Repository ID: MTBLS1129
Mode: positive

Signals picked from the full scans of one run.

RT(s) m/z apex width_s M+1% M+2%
257 602.535 1.2e4 10 - -
257 587.524 1.2e4 4 - -
257 610.201 1.1e4 2 - -
257 660.577 1.0e4 8 - -
257 654.065 9.7e3 3 - -
257 656.604 8.7e3 8 - -
257 753.660 8.3e3 5 - -
257 667.090 8.2e3 4 87 -
257 645.370 7.8e3 5 - -
257 652.583 7.7e3 2 - -
257 753.863 7.4e3 3 - -
258 623.726 1.9e4 3 - -
258 481.141 1.9e4 3 - -
258 616.552 1.5e4 9 - -
258 602.703 1.4e4 5 - -
258 608.220 1.3e4 6 - -
258 610.042 1.3e4 4 - -
258 580.687 1.2e4 9 - -
258 653.238 1.1e4 8 - -
258 580.027 1.1e4 8 - -
258 586.203 1.1e4 4 74 -
258 645.073 1.1e4 3 - -
258 630.891 1.1e4 8 184 -
258 691.032 8.8e3 6 - -
258 565.683 8.4e3 3 - -
258 578.862 8.1e3 3 - -
258 603.190 7.8e3 3 - -
258 547.493 7.1e3 3 - -
258 599.035 7.0e3 4 - -
258 859.530 6.6e3 8 - -
258 479.141 1.7e4 3 - -
258 601.055 1.4e4 3 - -
258 624.718 1.4e4 4 - -
258 631.889 1.4e4 7 66 -
258 615.561 1.2e4 10 - -
258 221.135 1.2e4 4 - -
258 557.679 1.1e4 8 - -
258 586.371 1.0e4 4 - -
258 600.879 9.8e3 6 107 -
258 718.438 9.5e3 2 - -
258 656.809 9.4e3 3 - -
258 736.249 8.8e3 2 - -
258 728.441 8.3e3 5 - -
258 544.330 8.0e3 3 - -
258 717.655 7.8e3 5 - -
258 576.690 7.6e3 3 97 -
258 571.699 7.0e3 5 - -
258 594.545 1.6e4 3 - -
258 609.208 1.6e4 3 62 -
258 630.397 1.5e4 8 - -
258 674.416 1.3e4 10 - -
258 630.572 1.3e4 2 - -
258 647.998 9.0e3 4 - -
258 549.916 8.9e3 4 - -
258 572.687 7.9e3 3 - -
258 581.515 7.8e3 8 - -
258 632.715 7.7e3 2 - -
258 882.785 7.6e3 4 - -
258 657.008 7.6e3 10 - -
258 544.185 7.0e3 2 - -
259 579.693 1.8e4 9 - -
259 609.213 1.5e4 6 67 -
259 637.736 1.3e4 3 - -
259 616.716 1.2e4 6 - -
259 588.026 1.2e4 6 - -
259 579.040 1.2e4 8 - -
259 586.390 1.1e4 3 - -
259 736.050 1.0e4 8 - -
259 571.533 1.0e4 8 - -
259 143.995 1.0e4 2 - -
259 572.533 1.0e4 3 - -
259 566.015 9.6e3 4 - -
259 692.225 9.5e3 8 - -
259 665.812 9.3e3 9 - -
259 631.571 9.2e3 7 - -
259 590.700 8.9e3 3 - -
259 629.391 8.2e3 8 - -
259 599.702 8.1e3 4 - -
259 709.434 7.9e3 8 - -
259 290.073 7.8e3 2 - -
259 613.713 7.6e3 3 - -
259 543.835 7.0e3 2 - -
259 620.594 7.0e3 5 - -
259 638.572 1.5e4 4 - -
259 623.063 1.3e4 4 - -
259 673.425 1.2e4 3 - -
259 556.919 1.0e4 3 - -
259 701.035 1.0e4 5 - -
259 584.360 9.8e3 3 - -
259 718.642 8.6e3 9 - -
259 644.908 7.5e3 3 - -
259 652.243 7.3e3 5 - -
259 588.684 7.2e3 4 - -
259 609.556 6.9e3 3 - -
259 623.717 2.1e4 5 - -
259 593.548 1.4e4 9 - -
259 358.258 1.0e4 1 - -
259 718.445 1.0e4 4 - -
259 574.933 8.5e3 8 - -
259 635.715 8.3e3 3 - -
259 656.017 8.1e3 3 - -
259 710.633 7.1e3 3 - -
259 610.209 6.9e3 8 - -
259 261.107 2.4e4 3 - -
259 594.535 1.4e4 3 - -
259 587.691 1.1e4 5 - -
259 638.727 1.1e4 3 - -
259 656.804 9.0e3 13 - -
259 255.942 8.5e3 4 - -
259 630.060 8.5e3 3 - -
259 620.390 7.5e3 3 - -
260 652.409 1.3e4 8 - -
260 601.541 1.1e4 6 - -
260 623.552 9.4e3 2 - -
260 657.405 8.3e3 3 - -
260 664.629 8.2e3 3 - -
260 603.367 7.7e3 3 - -
260 569.508 7.3e3 3 - -
260 640.208 6.8e3 3 - -
260 701.829 7.1e3 4 - -
260 647.009 7.0e3 14 - -
260 631.058 1.2e4 5 - -
260 637.580 7.4e3 2 - -
260 272.933 7.1e3 30 - -
260 564.195 6.8e3 6 - -
260 603.201 6.6e3 1 - -
261 621.582 8.6e3 9 - -
261 700.639 7.2e3 3 - -
261 584.193 8.6e3 5 - -
261 714.437 6.7e3 3 - -
261 239.966 6.6e3 4 - -
261 587.865 1.0e4 5 - -
262 647.999 1.0e4 7 46 -
262 605.559 9.1e3 4 - -
262 586.550 7.2e3 3 - -
262 591.545 7.1e3 5 - -
262 646.571 7.1e3 3 - -
262 631.386 1.2e4 4 - -
263 645.572 7.0e3 6 - -
263 557.517 6.9e3 3 - -
263 667.586 6.7e3 7 - -
263 412.285 1.2e5 2 - -
263 430.293 7.4e4 2 27 -
263 252.636 5.7e4 2 29 -
263 504.263 3.5e4 2 24 -
263 488.294 2.9e4 2 - -
263 594.545 1.1e4 5 - -
263 609.211 1.0e4 10 - -
263 337.253 9.8e3 2 - -
263 682.249 8.8e3 4 - -
263 637.570 8.3e3 6 - -
263 588.206 7.9e3 4 - -
263 593.707 7.3e3 4 - -
263 673.416 7.1e3 4 - -
263 664.819 6.6e3 8 - -
263 414.299 6.0e4 3 23 -
263 639.203 8.5e3 6 - -
263 587.689 7.8e3 5 - -
263 595.033 7.7e3 3 - -
263 631.066 7.7e3 7 - -
263 613.558 7.3e3 5 - -
263 630.223 7.2e3 2 - -
264 692.234 6.6e3 5 - -
264 609.706 6.8e3 5 - -
264 261.110 7.5e4 3 - -
264 262.110 9.7e3 3 - -
264 594.196 9.7e3 3 - -
264 623.883 8.6e3 4 - -
264 630.584 7.3e3 2 - -
264 624.054 6.6e3 5 - -
265 246.151 1.4e4 3 - -
265 601.540 7.7e3 8 - -
265 679.410 7.2e3 4 - -
265 231.907 6.8e3 4 - -
267 594.205 7.5e3 3 - -
268 609.042 7.6e3 4 - -
269 623.717 7.6e3 2 - -
269 538.251 4.4e4 3 25 7
269 522.281 1.2e4 4 35 -
269 464.282 6.8e4 3 23 7
269 609.051 6.9e3 15 - -
270 353.247 9.8e3 3 - -
271 232.929 8.1e4 1 - -
271 231.907 7.9e3 26 - -
271 638.398 7.3e3 12 - -
274 557.221 8.8e3 2 37 -
274 279.092 7.3e3 19 - -
276 414.303 8.6e3 3 - -
279 250.177 1.2e4 6 15 -
280 158.154 8.7e4 2 8 -
282 271.188 9.4e3 3 - -
283 345.109 2.7e4 2 19 -
283 225.198 6.9e4 3 13 -
284 292.153 1.6e4 3 17 -
285 357.277 7.0e3 3 - -
285 156.041 8.4e3 119 - -
287 272.936 6.8e3 4 - -
288 392.182 4.4e4 3 18 -
288 224.091 1.5e4 2 - -
288 369.453 1.3e4 2 - -
288 431.075 6.7e3 2 - -
288 315.099 1.1e5 3 16 2
288 271.107 8.4e4 3 14 -
288 347.123 6.2e4 3 16 -
288 254.105 5.7e4 3 14 -
288 239.082 3.0e4 3 - -
288 253.098 1.9e4 3 - -
288 195.092 1.8e4 3 - -
288 211.087 1.2e4 3 - -
288 246.077 8.3e3 2 - -
288 213.553 6.7e3 3 - -
289 446.228 8.7e3 3 - -
290 447.244 9.0e4 2 21 -
290 244.638 8.6e4 3 29 -
290 233.130 3.9e4 2 22 -
290 839.561 3.3e4 2 49 -
290 337.251 3.0e4 2 23 -
290 355.603 2.2e4 2 - -
290 215.119 1.6e4 2 - -
290 516.253 1.5e4 2 24 -
290 465.252 1.3e4 2 22 -
290 353.157 1.2e4 3 - -
290 472.291 1.0e4 3 37 20
290 236.136 9.7e3 2 - -
290 856.530 9.0e3 2 - -
290 330.666 8.8e3 2 54 -
290 230.147 6.9e3 2 - -
290 493.249 4.2e4 3 22 -
290 428.269 3.0e4 2 56 -
290 488.269 2.6e4 2 25 -
290 226.628 2.2e4 3 35 -
290 426.321 1.7e4 2 22 -
290 782.563 1.2e4 2 34 -
290 218.638 1.0e4 3 42 -
290 279.092 8.9e3 50 - -
290 319.241 8.1e3 2 - -
291 224.124 9.2e4 3 27 -
292 309.132 6.1e4 2 14 -
292 365.279 8.2e3 2 - -
293 130.966 2.3e4 44 - -
293 272.936 6.7e3 4 - -
294 299.183 2.9e4 3 15 -
294 488.270 3.7e4 2 23 -
294 472.300 3.3e4 2 26 -
294 432.312 2.1e4 2 27 -
294 414.511 8.9e3 2 - -
294 253.642 8.4e3 2 - -
295 244.638 2.1e4 2 29 -
295 339.267 6.9e3 3 - -
295 357.279 7.9e3 3 26 -
296 230.249 3.9e4 3 14 -
296 128.019 7.8e3 117 - -
298 290.271 8.2e4 2 14 -
298 239.966 6.9e3 3 - -
298 160.987 6.9e3 101 - -
298 143.996 2.2e4 100 - -
299 128.951 1.1e4 120 - -
299 288.291 8.8e3 3 22 -
300 272.933 7.2e3 7 - -
300 158.027 2.3e4 117 - -
301 298.045 3.3e4 1 - -
301 241.981 1.9e4 3 - -
301 318.880 1.1e4 3 - -
301 101.950 1.1e4 6 - -
301 316.053 9.6e3 1 - -
301 231.907 8.5e3 11 - -
301 414.299 3.7e4 2 26 -
301 158.961 1.0e4 106 - -
301 488.268 7.0e3 3 - -
301 272.257 8.9e3 3 - -
304 200.238 6.0e4 2 13 -
306 318.106 1.4e4 4 - -
306 217.155 6.8e3 2 - -
307 535.205 4.0e4 3 22 104
309 254.246 1.5e4 2 - -
309 231.910 6.7e3 3 - -
309 214.252 1.5e4 2 - -
310 272.933 7.6e3 9 - -
311 373.272 6.8e3 3 - -
311 327.178 1.4e4 3 - -
313 230.246 2.8e4 2 14 -
314 112.978 9.3e3 119 - -
315 184.003 1.1e4 103 - -
317 272.933 7.4e3 15 - -
317 839.459 7.2e3 2 - -
319 174.127 3.1e4 3 13 -
319 280.263 2.3e4 3 17 -
320 387.322 4.7e4 2 19 -
320 97.992 3.4e4 113 - -
320 324.235 1.5e4 2 22 -
324 239.969 6.8e3 2 - -
325 239.966 7.6e3 23 - -
325 415.210 7.0e3 3 29 -
325 437.192 2.1e4 3 23 -
326 429.368 2.2e4 2 23 -
327 346.198 1.6e4 3 19 -
327 238.112 4.2e4 3 26 -
327 459.465 4.1e4 3 - -
327 159.077 1.1e4 3 - -
327 325.138 1.1e4 3 17 -
327 307.128 1.1e4 3 - -
327 482.320 8.0e3 3 28 -
328 272.936 7.3e3 2 - -
328 288.200 1.6e4 3 16 -
329 413.338 6.3e4 2 22 -
329 239.966 7.5e3 6 - -
330 302.305 3.5e4 3 17 -
330 468.309 2.0e4 3 21 -
330 239.969 7.0e3 4 - -
331 279.096 5.0e4 1 19 -
331 215.923 3.4e4 3 - -
331 298.045 3.2e4 1 - -
331 198.941 1.5e4 1 - -
331 623.058 1.2e4 2 29 -
331 151.035 7.4e3 59 - -
331 188.917 7.3e3 1 - -
331 214.089 4.1e4 115 - -
331 110.008 1.3e4 112 - -
331 167.012 1.3e4 104 - -
331 539.210 1.3e4 3 24 -
332 318.301 6.7e4 3 17 -
332 472.272 1.5e4 3 28 -
332 477.252 1.4e4 3 - -
332 339.267 1.3e4 3 - -
332 456.296 6.9e3 2 - -
332 227.636 6.6e3 2 - -
333 431.245 1.3e4 2 20 -
333 236.640 1.3e4 3 32 -
333 272.200 3.5e4 3 14 -
333 459.378 7.4e3 3 28 -
335 288.200 2.1e4 3 16 -
335 123.040 1.1e4 119 - -
335 455.385 8.7e3 3 27 -
335 255.945 1.1e4 94 - -
336 426.261 9.1e3 3 23 -
337 354.284 8.6e4 3 15 2
337 359.239 7.7e4 3 16 3
337 142.976 3.1e4 119 - -
337 382.316 1.5e4 3 21 -
337 175.132 7.4e3 3 - -
337 295.607 7.5e3 3 - -
337 262.637 7.3e3 3 - -
338 253.633 5.0e4 3 22 -
338 104.106 4.3e4 3 5 -
338 490.290 2.2e4 3 22 -
338 552.261 1.1e4 3 25 -
338 468.527 8.4e3 2 - -
339 357.279 5.3e4 3 22 -
339 236.640 1.1e4 3 29 -
340 452.274 6.9e3 2 32 -
340 272.936 7.1e3 4 - -
341 494.322 4.0e4 3 25 -
341 228.270 3.1e4 3 - -
342 272.933 7.4e3 11 - -
343 284.292 9.6e3 2 - -
343 322.270 8.9e3 3 22 -
343 300.289 2.2e4 3 19 -
344 518.324 2.0e4 3 23 -
345 149.059 2.1e4 3 11 -
346 416.337 3.6e4 3 22 4
346 245.615 1.2e4 2 - -
346 410.265 1.0e4 3 23 -
347 452.278 9.9e4 3 19 3
347 447.181 1.1e4 3 19 -
347 242.282 1.1e4 3 21 -
347 474.257 8.7e3 3 - -
347 490.222 8.3e3 3 24 -
347 434.264 6.8e3 3 24 -
348 516.307 4.3e4 2 20 -
348 494.552 2.5e4 2 - -
348 578.275 1.9e4 3 27 -
348 308.617 1.0e4 4 34 -
348 266.638 1.0e5 3 27 -
348 258.650 7.9e3 2 24 -
349 372.309 9.7e4 2 17 -
349 258.278 1.2e4 3 - -
349 304.299 1.6e4 2 22 -
350 482.325 2.5e4 3 23 -
350 255.193 5.2e4 3 - -
351 277.236 1.5e4 3 16 -
351 322.292 1.1e4 3 18 -
352 343.245 3.2e4 3 18 -
352 321.262 1.7e4 3 - -
352 527.128 8.0e3 2 27 -
352 511.157 1.3e4 3 26 -
352 302.304 2.0e4 3 20 -
353 478.292 1.9e4 3 25 -
353 415.352 1.1e4 3 26 -
353 337.272 8.8e3 3 - -
353 355.208 8.2e3 3 - -
354 502.292 1.4e4 3 27 -
354 568.339 1.0e4 3 41 -
354 271.656 6.9e3 3 46 -
355 279.647 5.2e4 3 28 -
355 542.320 2.5e4 2 24 -
355 604.290 9.7e3 3 - -
355 321.623 6.7e3 3 42 -
355 544.337 3.1e4 3 25 -
355 291.646 9.8e3 3 33 -
355 255.942 8.2e3 2 - -
